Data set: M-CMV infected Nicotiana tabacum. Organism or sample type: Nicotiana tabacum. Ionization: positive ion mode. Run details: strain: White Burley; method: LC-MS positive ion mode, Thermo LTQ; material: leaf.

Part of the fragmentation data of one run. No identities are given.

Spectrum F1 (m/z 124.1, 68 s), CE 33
68.0 <1>
78.9 <1>
80.9 <1>
95.0 <1>
105.0 <4>
106.0 <2>
106.9 <18>
124.0 <100>

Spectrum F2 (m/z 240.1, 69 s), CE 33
133.1 <2>
161.1 <2>
197.2 <100>
198.2 <8>
211.1 <11>
223.2 <4>

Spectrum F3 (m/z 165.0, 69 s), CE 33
83.8 <6>
84.9 <5>
105.9 <16>
106.9 <43>
120.0 <3>
120.9 <9>
131.2 <10>
132.1 <13>
133.0 <100>
134.1 <6>

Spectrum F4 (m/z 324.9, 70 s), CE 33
96.9 <4>
163.2 <100>
213.0 <3>
242.2 <2>
262.7 <3>
278.1 <8>
279.1 <8>
280.2 <6>
289.2 <4>
296.2 <5>
303.7 <3>
306.2 <16>
307.1 <16>
308.2 <3>

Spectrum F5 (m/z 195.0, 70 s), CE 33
84.0 <8>
120.0 <18>
122.1 <24>
134.1 <10>
146.1 <15>
148.2 <4>
152.1 <12>
160.2 <4>
161.8 <4>
162.9 <6>
164.1 <20>
165.0 <31>
177.0 <100>
178.1 <19>

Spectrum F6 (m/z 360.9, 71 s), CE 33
162.2 <30>
163.2 <100>
198.2 <10>
199.1 <21>
228.1 <11>
280.9 <11>
314.0 <9>
315.1 <18>
316.1 <11>
324.4 <27>
325.2 <17>
342.2 <36>
343.0 <72>
344.1 <22>

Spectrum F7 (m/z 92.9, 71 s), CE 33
74.8 <10>
92.9 <100>

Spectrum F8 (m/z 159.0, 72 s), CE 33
101.9 <1>
118.0 <4>
132.0 <1>
141.9 <1>
144.0 <1>
159.0 <100>

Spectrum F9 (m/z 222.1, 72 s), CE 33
112.9 <11>
169.0 <12>
186.0 <6>
186.8 <100>
203.3 <2>
204.1 <12>
204.9 <16>

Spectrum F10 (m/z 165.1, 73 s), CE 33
83.9 <6>
85.0 <6>
94.9 <2>
106.0 <22>
107.0 <40>
119.8 <2>
121.0 <9>
131.0 <12>
132.0 <17>
133.1 <100>
134.0 <5>

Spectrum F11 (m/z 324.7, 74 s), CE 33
96.9 <3>
163.1 <61>
191.9 <2>
262.2 <2>
277.9 <4>
292.0 <100>
293.0 <3>
305.4 <7>
306.3 <16>
307.2 <22>
309.5 <4>
314.4 <3>
315.6 <2>
316.8 <2>

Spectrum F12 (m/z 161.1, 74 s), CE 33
104.1 <1>
119.0 <1>
133.0 <1>
159.2 <1>
161.0 <100>

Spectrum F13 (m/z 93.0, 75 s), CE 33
60.9 <1>
70.1 <1>
74.9 <15>
91.3 <2>
93.0 <100>

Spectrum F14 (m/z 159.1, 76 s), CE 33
57.9 <1>
102.0 <1>
117.0 <1>
118.0 <4>
129.9 <1>
132.0 <2>
140.0 <1>
141.0 <2>
142.0 <1>
144.0 <1>
158.9 <100>

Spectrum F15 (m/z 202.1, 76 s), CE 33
61.8 <8>
101.9 <100>
146.1 <12>
184.0 <2>

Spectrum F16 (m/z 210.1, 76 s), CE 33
174.9 <6>
193.0 <100>

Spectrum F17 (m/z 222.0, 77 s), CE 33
112.9 <11>
168.8 <13>
186.3 <14>
186.9 <100>
204.2 <15>
204.9 <12>

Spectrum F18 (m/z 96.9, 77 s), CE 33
67.9 <1>
69.0 <1>
78.9 <1>
96.8 <100>

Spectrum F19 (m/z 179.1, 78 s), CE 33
120.1 <4>
130.0 <7>
131.9 <100>
132.9 <8>
148.1 <20>
161.1 <7>
162.0 <5>

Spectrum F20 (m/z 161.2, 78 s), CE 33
106.2 <5>
107.0 <26>
132.0 <4>
144.1 <100>
145.0 <4>
161.0 <3>

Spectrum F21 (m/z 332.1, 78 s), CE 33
152.1 <6>
170.0 <8>
314.3 <100>
315.3 <6>

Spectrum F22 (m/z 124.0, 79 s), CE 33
105.1 <4>
106.9 <100>
123.9 <39>

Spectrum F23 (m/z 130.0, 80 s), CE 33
83.9 <100>
102.0 <2>
130.0 <73>

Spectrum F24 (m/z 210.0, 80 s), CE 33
175.0 <6>
177.9 <6>
192.9 <100>

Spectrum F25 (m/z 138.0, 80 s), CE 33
120.9 <100>

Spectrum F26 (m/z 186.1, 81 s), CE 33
139.9 <25>
169.0 <100>

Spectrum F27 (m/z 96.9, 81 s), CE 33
68.9 <1>
96.9 <100>

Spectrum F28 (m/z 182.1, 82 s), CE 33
134.0 <2>
136.0 <21>
165.0 <100>

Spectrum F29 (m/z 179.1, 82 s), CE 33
120.1 <4>
129.9 <7>
131.3 <4>
131.9 <100>
132.9 <10>
148.0 <12>
161.0 <7>
162.1 <5>

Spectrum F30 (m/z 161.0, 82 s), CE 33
106.1 <5>
106.8 <25>
117.9 <2>
130.1 <4>
132.0 <20>
143.9 <100>
145.9 <3>
161.1 <9>
